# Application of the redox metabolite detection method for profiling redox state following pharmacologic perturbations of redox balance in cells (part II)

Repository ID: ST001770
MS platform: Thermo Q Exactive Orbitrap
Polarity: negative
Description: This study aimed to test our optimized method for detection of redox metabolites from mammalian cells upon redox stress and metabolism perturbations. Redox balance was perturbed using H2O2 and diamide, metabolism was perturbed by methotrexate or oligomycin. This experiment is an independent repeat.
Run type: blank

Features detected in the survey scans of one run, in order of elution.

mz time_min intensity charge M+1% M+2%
344.914 7.16 1.7e4 - - -
117.929 7.16 1.6e4 - - -
266.152 7.16 1.6e4 - - -
266.038 7.16 1.5e4 - - -
233.191 7.16 1.4e4 - - -
225.161 7.16 1.4e4 - - -
286.013 7.16 1.3e4 - - -
149.010 7.16 1.3e4 - - -
211.134 7.20 2.7e4 - - -
127.040 7.20 2.3e4 - - -
134.073 7.20 2.1e4 - - -
164.036 7.20 2.0e4 - - -
126.031 7.20 2.0e4 - - -
292.906 7.20 1.4e4 - - -
259.107 7.20 1.4e4 - - -
414.847 7.20 1.3e4 - - -
433.028 7.20 1.3e4 - - -
109.041 7.23 2.3e4 - - -
611.947 7.23 2.0e4 - - -
93.001 7.23 1.9e4 - - -
225.150 7.23 1.7e4 - - -
146.046 7.23 1.6e4 - - -
376.861 7.23 1.5e4 - - -
221.182 7.23 1.5e4 - - -
127.004 7.23 1.4e4 - - -
248.934 7.23 1.3e4 - - -
251.165 7.23 1.3e4 - - -
74.033 7.27 2.1e4 - - -
111.045 7.27 2.1e4 - - -
151.077 7.27 1.9e4 - - -
236.174 7.27 1.9e4 - - -
72.993 7.27 1.9e4 - - -
123.009 7.27 1.8e4 - - -
120.972 7.27 1.7e4 - - -
174.041 7.27 1.7e4 - - -
113.036 7.27 1.6e4 - - -
433.950 7.27 1.6e4 - - -
189.943 7.27 1.5e4 - - -
125.097 7.27 1.5e4 - - -
490.875 7.27 1.4e4 - - -
546.824 7.27 1.4e4 - - -
251.149 7.27 1.4e4 - - -
194.940 7.27 1.3e4 - - -
167.108 7.31 1.9e4 - - -
580.260 7.31 1.9e4 - - -
229.072 7.31 1.8e4 - - -
254.221 7.31 1.7e4 - - -
168.013 7.31 1.6e4 - - -
245.039 7.31 1.6e4 - - -
313.903 7.31 1.5e4 - - -
228.926 7.31 1.4e4 - - -
466.989 7.31 1.3e4 - - -
114.056 7.34 3.0e4 - - -
93.019 7.34 2.3e4 - - -
254.919 7.34 2.0e4 - - -
215.056 7.34 1.9e4 - - -
246.898 7.34 1.6e4 - - -
612.799 7.34 1.5e4 - - -
296.908 7.34 1.3e4 - - -
298.914 7.38 2.4e4 - - -
173.958 7.38 2.3e4 - - -
251.016 7.38 1.7e4 - - -
251.165 7.38 1.6e4 - - -
517.922 7.38 1.4e4 - - -
198.990 7.42 2.5e4 - - -
225.150 7.42 2.4e4 - - -
524.830 7.42 2.0e4 - - -
266.038 7.42 1.8e4 - - -
133.014 7.42 1.7e4 - - -
145.087 7.42 1.7e4 - - -
124.040 7.42 1.5e4 - - -
353.876 7.42 1.4e4 - - -
166.016 7.45 2.3e4 - - -
291.895 7.45 2.3e4 - - -
120.997 7.45 2.2e4 - - -
173.118 7.45 1.9e4 - - -
235.182 7.45 1.8e4 - - -
74.025 7.45 1.8e4 - - -
239.129 7.45 1.5e4 - - -
140.036 7.45 1.5e4 - - -
83.014 7.45 1.4e4 - - -
225.161 7.45 1.4e4 - - -
280.874 7.45 1.3e4 - - -
414.847 7.49 2.1e4 - - -
223.077 7.49 2.1e4 - - -
125.097 7.49 1.8e4 - - -
501.945 7.49 1.7e4 - - -
330.166 7.49 1.3e4 - - -
201.113 7.53 2.8e4 - - -
80.012 7.53 2.5e4 - - -
163.113 7.53 2.3e4 - - -
158.082 7.53 1.9e4 - - -
79.957 7.53 1.3e4 - - -
72.993 7.56 2.3e4 - - -
149.061 7.56 2.2e4 - - -
163.077 7.56 1.9e4 - - -
180.060 7.56 1.9e4 - - -
540.805 7.56 1.8e4 - - -
477.931 7.56 1.5e4 - - -
406.903 7.56 1.5e4 - - -
